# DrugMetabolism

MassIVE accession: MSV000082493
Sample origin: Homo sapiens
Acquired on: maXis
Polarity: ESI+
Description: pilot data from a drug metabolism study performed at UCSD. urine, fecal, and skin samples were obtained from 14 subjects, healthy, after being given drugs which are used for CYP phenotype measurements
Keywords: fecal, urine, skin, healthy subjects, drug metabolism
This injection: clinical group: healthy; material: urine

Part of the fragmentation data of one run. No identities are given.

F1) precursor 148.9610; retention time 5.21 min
[
    [80.9413,4]
    [105.0267,15]
    [107.9643,5]
    [115.9597,4]
    [116.9679,42]
    [117.9551,8]
    [121.9649,3]
    [123.9619,3]
    [125.0003,2]
    [126.9639,2]
    [126.9758,3]
    [130.9505,3]
    [130.9784,3]
    [131.9269,3]
    [132.1020,3]
    [134.0906,2]
    [136.9326,4]
    [137.9604,3]
    [148.9595,100]
]

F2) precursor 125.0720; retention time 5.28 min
[
    [115.9595,100]
    [117.8273,71]
]

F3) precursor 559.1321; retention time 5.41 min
[
    [207.0320,2]
    [223.0655,4]
    [224.0687,2]
    [225.0271,1]
    [225.0625,2]
    [226.0660,1]
    [246.9946,1]
    [268.9956,2]
    [284.9884,1]
    [285.0516,1]
    [286.9964,1]
    [288.0204,1]
    [299.0736,1]
    [300.0700,2]
    [301.0447,1]
    [302.0571,1]
    [303.0654,2]
    [337.1068,2]
    [355.0678,1]
    [356.0751,2]
    [357.0710,5]
    [359.0147,1]
    [359.0651,1]
    [371.0976,2]
    [371.1259,1]
    [372.0982,3]
    [373.0898,2]
    [374.1010,3]
    [375.1033,2]
    [403.6730,1]
    [468.7606,1]
    [492.9561,1]
    [498.6793,1]
    [511.0820,1]
    [557.3928,1]
    [559.1301,100]
]

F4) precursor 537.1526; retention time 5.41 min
[
    [208.0399,5]
    [223.0614,33]
    [224.0381,3]
    [224.0593,16]
    [225.0435,22]
    [225.0787,4]
    [226.0420,6]
    [227.0418,4]
    [227.0630,4]
    [236.9071,4]
    [266.9953,5]
    [268.8352,4]
    [268.9866,8]
    [281.0508,17]
    [285.0092,32]
    [286.0137,10]
    [288.0041,4]
    [297.0876,4]
    [298.0823,6]
    [299.0596,36]
    [300.0623,12]
    [301.0542,9]
    [301.0842,5]
    [303.0180,5]
    [337.0998,9]
    [355.0722,100]
    [356.0702,19]
    [357.0690,25]
    [359.0338,5]
    [371.0999,59]
    [372.1048,27]
    [373.1117,8]
    [374.1126,7]
    [404.0095,5]
    [446.1014,4]
    [502.6976,4]
]

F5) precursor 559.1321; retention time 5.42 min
[
    [153.0230,1]
    [177.1090,2]
    [223.0638,1]
    [223.0857,2]
    [224.0776,2]
    [225.0620,1]
    [237.0007,1]
    [237.1115,3]
    [247.1220,2]
    [267.0188,2]
    [270.0032,1]
    [285.0068,1]
    [288.0236,1]
    [288.9961,2]
    [297.0832,1]
    [299.0936,2]
    [345.3506,1]
    [347.0349,1]
    [355.0683,3]
    [356.0667,5]
    [357.0693,9]
    [359.0585,2]
    [371.0988,5]
    [372.1025,3]
    [373.1031,5]
    [374.1036,3]
    [375.0306,2]
    [431.7023,2]
    [496.9689,1]
    [499.3289,1]
    [511.2491,1]
    [542.5590,2]
    [556.8745,1]
    [557.3795,3]
    [557.5352,1]
    [559.1324,100]
]

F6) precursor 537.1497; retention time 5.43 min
[
    [82.9366,7]
    [99.1200,8]
    [169.0418,7]
    [186.8839,7]
    [217.8757,8]
    [223.0685,17]
    [224.0632,29]
    [226.0467,10]
    [241.0702,8]
    [250.0267,7]
    [256.9179,8]
    [268.9571,7]
    [276.0299,8]
    [281.0533,7]
    [282.0576,10]
    [283.0274,7]
    [285.0047,16]
    [286.0143,15]
    [287.0114,8]
    [299.0687,28]
    [300.0659,13]
    [355.0703,100]
    [356.0714,11]
    [357.0687,24]
    [367.4280,11]
    [371.1031,46]
    [372.1043,20]
    [372.1338,7]
    [373.0195,8]
    [373.0897,11]
    [401.1323,8]
    [442.9300,8]
    [472.1212,7]
    [521.1678,7]
    [535.3358,14]
    [535.4041,9]
]

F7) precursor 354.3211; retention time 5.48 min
[
    [75.0206,5]
    [95.0116,11]
    [100.0626,6]
    [101.0360,6]
    [113.0752,13]
    [114.0810,6]
    [131.0841,13]
    [147.0828,14]
    [149.0940,5]
    [217.1789,6]
    [232.2087,5]
    [275.2366,6]
    [293.2621,6]
    [310.9119,9]
    [313.2819,10]
    [314.2979,28]
    [318.8909,5]
    [322.0160,11]
    [331.3048,100]
    [332.2807,6]
    [332.3080,10]
    [349.3197,5]
    [350.3258,7]
    [352.2188,7]
    [354.3262,24]
]

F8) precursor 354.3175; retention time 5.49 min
[
    [75.0209,8]
    [76.9998,14]
    [79.9833,6]
    [93.0321,6]
    [97.0941,5]
    [99.1156,8]
    [107.0456,7]
    [109.0280,5]
    [113.0221,7]
    [113.0774,12]
    [115.9690,6]
    [125.1281,6]
    [135.0813,8]
    [144.0818,8]
    [147.0845,6]
    [162.0981,5]
    [177.1280,6]
    [208.2116,5]
    [217.2007,5]
    [219.1813,5]
    [251.2757,6]
    [295.2863,5]
    [305.8562,6]
    [311.2664,6]
    [313.2943,32]
    [314.8145,7]
    [315.3029,6]
    [330.3304,7]
    [331.3043,100]
    [331.9158,6]
    [332.2444,5]
    [332.3051,40]
    [335.3338,9]
    [349.3166,15]
    [351.8481,7]
    [354.3136,36]
]

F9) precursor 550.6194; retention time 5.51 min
[
    [83.0183,94]
    [90.9715,68]
    [140.9002,71]
    [163.0708,59]
    [183.9269,50]
    [188.0203,65]
    [242.8341,50]
    [261.1494,77]
    [267.8829,82]
    [270.8633,82]
    [275.0042,50]
    [298.3501,53]
    [302.0953,88]
    [375.2840,56]
    [404.7887,50]
    [423.7104,47]
    [492.0256,56]
    [493.9416,47]
    [494.0157,65]
    [516.4770,68]
    [548.0183,59]
    [548.0610,100]
]

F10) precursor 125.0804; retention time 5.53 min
[
    [84.9534,15]
    [115.9591,23]
    [123.1483,9]
    [125.0774,100]
]

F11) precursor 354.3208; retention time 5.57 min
[
    [77.0021,6]
    [104.0049,7]
    [111.0592,5]
    [127.0764,6]
    [129.0661,4]
    [131.0857,18]
    [132.0840,5]
    [147.0805,14]
    [154.0990,5]
    [161.1284,6]
    [163.1132,7]
    [212.1423,6]
    [226.9492,4]
    [229.1983,5]
    [272.2577,6]
    [273.2533,5]
    [283.1645,5]
    [289.2638,7]
    [295.2870,6]
    [296.2680,4]
    [307.2619,4]
    [313.2931,13]
    [314.2962,11]
    [318.3091,4]
    [330.3437,6]
    [331.3015,100]
    [332.3064,29]
    [333.3026,7]
    [338.3427,4]
    [349.3029,4]
    [349.3411,4]
    [352.3093,6]
    [354.3175,42]
]

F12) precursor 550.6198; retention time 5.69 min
[
    [123.0773,46]
    [233.0215,44]
    [242.1135,49]
    [247.0804,56]
    [280.3144,67]
    [298.3479,69]
    [299.3538,54]
    [319.9347,64]
    [378.8702,74]
    [395.0225,64]
    [397.2752,56]
    [407.3281,77]
    [417.7819,46]
    [452.7489,41]
    [471.0641,56]
    [485.7976,62]
    [495.7397,49]
    [508.3610,87]
    [509.2149,51]
    [525.4157,51]
    [533.3307,49]
    [538.2291,74]
    [547.4230,54]
    [547.5118,54]
    [548.0571,100]
    [548.5010,95]
    [549.1156,51]
]

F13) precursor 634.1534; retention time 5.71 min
[
    [167.0720,2]
    [190.9004,2]
    [207.0330,2]
    [220.9095,2]
    [223.0645,2]
    [224.0643,2]
    [225.0606,6]
    [246.9960,3]
    [266.9929,3]
    [270.9720,2]
    [287.0194,3]
    [289.0085,2]
    [298.0867,2]
    [301.0615,2]
    [303.0634,2]
    [323.0883,2]
    [340.7859,2]
    [345.0107,2]
    [357.0611,7]
    [358.0401,2]
    [359.0706,6]
    [360.9981,3]
    [372.1253,4]
    [373.0900,2]
    [374.1011,3]
    [376.1040,3]
    [385.2374,2]
    [446.1251,2]
    [447.1237,2]
    [469.2797,2]
    [505.0136,2]
    [584.1682,2]
    [586.5181,2]
    [610.0836,3]
    [629.7172,2]
    [634.1478,100]
]

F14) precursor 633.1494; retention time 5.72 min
[
    [132.9752,1]
    [223.0630,4]
    [224.0649,3]
    [225.0124,1]
    [225.0416,1]
    [225.0615,2]
    [227.0398,1]
    [282.0571,1]
    [283.0509,2]
    [287.0260,1]
    [288.0094,1]
    [297.0846,3]
    [299.0751,3]
    [300.0640,1]
    [301.0612,3]
    [302.0525,1]
    [337.1054,1]
    [343.0198,1]
    [355.0587,2]
    [356.0766,5]
    [357.0677,7]
    [358.0667,3]
    [361.0310,1]
    [371.1046,4]
    [372.0969,4]
    [373.1011,11]
    [374.0927,2]
    [375.0667,1]
    [375.0973,2]
    [431.0881,3]
    [432.1056,1]
    [445.1230,1]
    [446.1271,1]
    [447.1204,3]
    [448.1265,1]
    [633.1508,100]
]

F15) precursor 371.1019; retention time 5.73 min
[
    [91.0530,17]
    [99.0404,5]
    [147.0649,4]
    [167.0549,4]
    [225.0462,10]
    [251.0901,4]
    [266.9965,17]
    [268.0032,5]
    [268.9689,8]
    [275.9626,4]
    [281.0249,4]
    [281.0527,13]
    [283.0078,5]
    [284.8222,5]
    [285.0102,42]
    [286.0121,18]
    [287.0052,8]
    [293.0461,6]
    [295.1588,5]
    [297.1487,4]
    [299.0642,14]
    [301.0703,4]
    [303.0162,11]
    [311.1521,5]
    [324.8816,4]
    [331.2971,11]
    [355.0145,5]
    [355.0714,100]
    [356.0692,30]
    [357.0727,9]
    [369.1380,8]
    [369.1954,4]
    [369.2238,9]
    [369.2613,9]
    [369.3848,4]
    [371.1023,21]
]

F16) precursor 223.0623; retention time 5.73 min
[
    [85.0965,20]
    [155.9693,20]
    [156.9601,30]
    [157.9274,26]
    [180.9672,20]
    [182.9538,20]
    [187.9714,20]
    [191.9996,19]
    [200.9724,57]
    [207.0314,78]
    [208.0381,18]
    [209.0251,24]
    [210.0035,16]
    [211.0108,14]
    [223.0648,100]
]

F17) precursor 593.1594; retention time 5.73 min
[
    [91.0527,6]
    [101.0753,7]
    [168.0481,12]
    [221.0809,10]
    [236.0594,8]
    [239.1005,29]
    [240.0882,8]
    [241.0959,11]
    [266.9823,7]
    [267.1869,6]
    [281.0516,12]
    [282.2694,7]
    [284.9935,13]
    [299.0630,32]
    [300.0687,7]
    [305.0191,7]
    [309.3277,15]
    [310.3118,7]
    [327.3331,11]
    [328.3394,9]
    [337.1068,9]
    [338.3505,7]
    [355.0692,100]
    [356.0689,22]
    [357.0770,7]
    [371.1021,10]
    [371.1276,11]
    [372.1025,7]
    [373.0945,9]
    [415.0335,8]
    [416.0391,10]
    [445.2198,7]
    [466.0039,6]
    [509.7142,7]
    [547.0110,7]
    [575.1298,7]
]

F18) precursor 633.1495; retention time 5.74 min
[
    [190.9026,3]
    [223.0665,10]
    [224.0851,4]
    [225.0460,4]
    [225.0649,5]
    [227.0396,3]
    [283.2499,2]
    [285.0237,3]
    [286.9975,3]
    [289.1336,3]
    [297.0871,4]
    [298.0695,2]
    [299.0828,2]
    [300.0544,4]
    [301.0599,5]
    [301.1511,2]
    [337.0917,4]
    [337.1173,2]
    [356.0711,3]
    [357.0706,13]
    [359.0602,3]
    [362.7972,2]
    [371.1004,4]
    [372.1049,5]
    [372.1400,3]
    [373.0990,7]
    [374.0971,4]
    [388.8010,3]
    [412.9971,3]
    [431.1007,2]
    [445.1170,3]
    [447.1262,4]
    [503.2054,2]
    [561.1222,3]
    [569.6749,2]
    [633.1494,100]
]

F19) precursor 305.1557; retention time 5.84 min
[
    [90.9652,4]
    [163.1437,5]
    [184.8860,5]
    [218.8963,6]
    [228.0536,10]
    [234.8893,4]
    [236.8929,4]
    [252.8733,6]
    [262.9173,6]
    [280.9005,20]
    [282.8921,4]
    [303.1669,4]
    [303.1984,7]
    [305.1593,100]
]

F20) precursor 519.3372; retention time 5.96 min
[
    [82.9375,7]
    [89.0532,8]
    [123.0358,5]
    [197.0722,5]
    [204.0366,7]
    [235.0384,5]
    [291.1114,21]
    [292.1047,7]
    [299.0622,8]
    [309.0745,5]
    [347.1739,100]
    [347.6736,9]
    [348.1783,12]
    [349.1579,6]
    [384.7413,5]
    [388.2610,6]
    [403.2380,92]
    [403.2905,6]
    [403.9731,6]
    [404.2500,23]
    [405.2515,7]
    [438.8929,6]
    [439.2415,5]
    [441.0829,6]
    [446.0109,9]
    [457.3741,6]
    [458.8488,7]
    [459.3035,99]
    [460.3100,43]
    [461.3080,7]
    [472.0308,6]
    [481.2036,6]
    [481.2819,33]
    [489.7617,6]
    [499.4073,6]
    [517.4028,6]
]

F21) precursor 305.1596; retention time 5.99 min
[
    [133.9262,5]
    [149.0586,4]
    [175.8892,5]
    [181.1252,5]
    [227.1447,4]
    [231.8846,5]
    [236.8678,5]
    [244.9743,5]
    [252.9067,8]
    [254.9032,5]
    [256.8781,6]
    [280.8473,7]
    [282.8689,8]
    [282.8958,9]
    [283.0234,5]
    [283.8904,5]
    [298.9044,5]
    [303.1450,11]
    [305.1575,100]
]

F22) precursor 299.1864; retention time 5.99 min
[
    [98.0538,4]
    [133.0886,6]
    [163.0744,5]
    [184.9712,6]
    [198.1255,4]
    [229.0788,6]
    [233.8999,6]
    [236.8965,4]
    [253.1706,5]
    [254.1786,6]
    [256.0762,7]
    [256.9372,6]
    [262.0326,6]
    [272.9126,6]
    [276.8689,6]
    [276.9959,7]
    [283.1782,15]
    [289.3484,4]
    [299.1837,100]
]

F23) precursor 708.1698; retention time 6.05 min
[
    [223.0320,3]
    [224.0613,5]
    [225.0610,5]
    [227.0292,3]
    [251.1252,3]
    [285.0186,3]
    [287.0023,3]
    [298.0935,3]
    [299.0757,2]
    [301.0582,3]
    [337.1001,2]
    [348.9744,3]
    [355.0676,6]
    [356.0712,5]
    [357.0699,12]
    [358.0770,7]
    [361.0271,5]
    [361.0616,3]
    [371.1046,10]
    [372.1008,7]
    [373.0949,14]
    [375.1013,3]
    [410.8858,3]
    [420.0575,4]
    [422.2422,3]
    [429.0749,5]
    [431.0887,9]
    [432.0839,4]
    [446.1254,8]
    [447.1145,4]
    [448.1293,7]
    [450.8981,3]
    [493.0110,3]
    [511.0300,4]
    [511.1620,3]
    [708.1710,100]
]

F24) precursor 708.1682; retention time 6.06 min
[
    [125.9292,7]
    [169.0560,5]
    [223.0332,5]
    [223.0587,10]
    [227.0558,4]
    [286.0152,7]
    [288.1536,5]
    [292.9757,4]
    [299.0655,4]
    [300.0807,6]
    [301.0575,7]
    [316.0317,4]
    [347.0368,6]
    [355.0230,5]
    [355.0699,4]
    [358.0608,13]
    [359.0703,5]
    [361.0215,7]
    [372.1107,5]
    [373.0219,7]
    [373.1140,6]
    [374.0998,13]
    [375.0929,9]
    [431.0903,4]
    [432.0912,5]
    [433.1268,4]
    [445.0284,7]
    [446.1144,5]
    [447.1428,5]
    [448.1157,11]
    [448.1543,7]
    [449.1339,5]
    [646.9517,5]
    [650.0796,4]
    [697.8588,4]
    [708.1664,100]
]

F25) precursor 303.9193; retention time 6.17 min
[
    [83.0153,20]
    [176.9874,19]
    [235.9113,33]
    [242.8801,39]
    [252.8764,24]
    [252.9233,22]
    [255.9132,17]
    [262.8863,24]
    [263.2132,17]
    [263.8909,25]
    [266.2927,22]
    [279.8958,21]
    [280.8716,16]
    [280.9035,81]
    [281.3397,21]
    [281.9256,27]
    [282.8937,100]
    [283.8988,26]
    [298.9139,41]
    [299.1637,17]
    [299.9213,38]
    [300.8847,16]
]

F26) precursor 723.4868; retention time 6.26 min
[
    [130.0935,6]
    [149.0639,5]
    [165.0864,5]
    [217.0982,7]
    [283.1891,7]
    [300.7471,4]
    [328.8582,5]
    [341.2856,4]
    [356.1196,5]
    [383.1320,14]
    [384.1604,5]
    [438.9112,8]
    [439.2054,11]
    [441.2226,4]
    [495.2713,40]
    [496.2749,17]
    [501.0269,5]
    [527.0208,5]
    [549.2871,5]
    [551.3323,48]
    [552.3309,10]
    [607.3871,76]
    [608.3953,24]
    [609.4048,7]
    [611.4182,5]
    [651.0039,5]
    [663.4539,100]
    [663.6152,8]
    [664.4576,73]
    [665.4641,21]
    [683.6426,7]
    [685.4340,65]
    [686.2692,6]
    [686.4363,29]
    [698.9833,5]
    [701.9664,8]
]

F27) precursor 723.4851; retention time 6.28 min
[
    [307.1053,3]
    [383.1491,4]
    [439.2018,7]
    [440.2051,3]
    [495.2665,14]
    [496.2640,9]
    [551.3254,26]
    [552.3375,8]
    [607.3915,44]
    [608.3932,19]
    [609.4001,6]
    [663.3605,4]
    [663.4542,100]
    [664.4536,39]
    [665.4629,15]
    [685.4308,24]
    [686.4316,11]
    [687.4412,4]
]

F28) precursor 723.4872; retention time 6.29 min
[
    [327.0755,3]
    [439.2073,5]
    [495.2678,17]
    [496.2730,8]
    [551.3276,29]
    [552.3325,9]
    [607.3950,36]
    [608.3958,21]
    [609.4032,7]
    [663.4496,100]
    [664.4578,49]
    [665.4590,11]
    [685.4392,40]
    [686.4316,9]
]

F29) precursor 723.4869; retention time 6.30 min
[
    [327.0803,3]
    [439.2047,7]
    [495.2668,16]
    [496.2672,3]
    [551.3275,18]
    [552.3350,7]
    [607.3900,29]
    [608.3958,11]
    [663.4541,100]
    [664.4568,49]
    [665.4583,12]
    [685.4346,28]
    [686.4362,10]
]

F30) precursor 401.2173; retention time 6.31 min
[
    [96.0486,9]
    [115.0706,7]
    [115.9598,9]
    [135.9697,10]
    [177.9798,7]
    [236.8766,8]
    [247.9269,7]
    [256.9336,9]
    [259.1560,8]
    [265.0691,10]
    [269.1412,9]
    [278.0734,9]
    [299.1531,7]
    [305.1742,9]
    [306.9744,7]
    [317.9786,9]
    [329.1615,7]
    [335.8494,9]
    [345.8797,7]
    [352.6769,100]
    [353.1797,17]
    [353.6801,32]
    [354.6773,16]
    [358.2340,7]
    [359.0130,10]
    [361.6885,11]
    [366.9931,17]
    [367.0328,8]
    [367.9969,7]
    [377.9711,9]
    [378.0039,39]
    [379.0011,15]
    [381.2137,21]
    [387.0027,21]
    [397.9760,7]
    [399.3174,18]
]
